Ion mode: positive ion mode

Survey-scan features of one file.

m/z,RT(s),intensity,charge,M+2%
763.190,292,2.5e1,-,-
797.136,292,1.7e1,-,-
793.204,292,4.6e1,-,-
797.664,292,2.8e1,2,-
783.176,292,2.3e1,1,-
1566.368,292,1.6e1,-,-
399.072,292,1.5e1,-,-
809.631,292,1.4e1,-,-
743.658,292,1.1e1,-,-
413.070,293,3.7e1,2,-
1541.437,293,3.7e1,-,-
785.214,293,2.0e1,-,-
809.163,293,1.5e1,-,-
783.651,293,1.1e1,-,-
648.076,293,2.9e1,-,-
158.011,293,1.9e1,-,-
810.146,293,1.6e1,-,-
624.274,294,1.7e1,-,-
596.181,294,1.5e1,-,-
386.139,295,1.4e1,-,-
347.085,295,4.9e1,-,-
851.279,296,2.0e1,-,-
112.019,296,2.0e1,-,-
596.290,296,1.2e1,-,-
595.165,296,3.5e1,-,-
115.966,296,1.4e1,-,-
207.072,297,3.5e1,-,-
624.291,297,1.1e1,-,-
567.182,298,3.8e1,-,-
156.975,298,1.1e1,-,-
114.968,298,1.0e1,-,-
595.173,298,3.6e1,-,-
110.020,298,1.5e1,-,-
355.115,299,2.0e1,-,-
182.195,299,5.1e1,-,-
671.198,300,4.6e1,-,-
159.969,300,1.4e1,-,-
577.167,301,4.2e1,-,-
594.272,301,3.9e1,-,-
438.114,301,3.9e1,-,-
738.127,303,1.4e1,-,-
110.020,303,1.7e1,-,-
100.508,305,1.5e1,-,-
347.079,305,4.2e1,-,-
509.133,306,3.9e1,-,-
241.890,308,1.2e1,-,-
115.967,309,1.6e1,-,-
393.211,309,1.3e1,-,-
112.959,310,1.3e1,-,-
111.982,311,2.4e1,-,-
799.192,311,1.9e1,-,-
111.986,312,2.0e1,-,-
117.938,312,1.0e1,-,-
315.237,312,1.8e1,-,-
159.964,313,1.1e1,-,-
357.134,313,1.6e1,-,-
102.017,313,1.3e1,-,-
141.962,314,4.1e1,-,-
263.980,315,2.8e1,-,-
105.035,315,2.5e1,-,-
158.008,317,3.3e1,-,-
100.510,317,1.3e1,-,-
1007.252,318,1.3e1,-,-
792.612,318,9.1e0,2,-
829.188,318,5.2e1,1,-
593.065,318,1.7e1,-,-
999.238,318,9.1e0,-,-
522.255,319,2.7e1,-,-
525.133,319,2.3e1,-,-
876.130,319,1.3e1,-,-
633.100,319,1.5e1,-,-
186.962,320,3.7e1,-,-
215.192,320,1.9e1,-,-
115.970,320,1.2e1,-,-
508.130,320,1.2e1,-,-
845.210,321,2.0e1,-,-
102.013,321,1.3e1,-,-
469.037,321,1.0e1,-,-
133.103,321,3.6e1,-,-
137.101,321,9.1e0,-,-
191.149,322,4.2e1,-,-
209.160,322,1.8e1,-,-
159.968,322,1.0e1,-,-
172.002,323,1.1e1,-,-
145.935,323,1.1e1,-,-
185.122,323,9.1e0,-,-
117.941,324,1.0e1,-,-
520.228,324,3.1e1,-,-
114.976,325,1.3e1,-,-
112.960,325,9.1e0,-,-
169.986,326,2.0e1,-,-
115.967,326,1.7e1,-,-
771.226,326,1.1e1,-,-
143.962,326,9.1e0,-,-
141.965,327,3.5e1,-,-
149.025,327,1.0e1,-,-
117.964,327,9.5e0,-,-
102.014,327,1.4e1,-,-
491.124,329,1.8e1,-,-
111.989,329,1.4e1,-,-
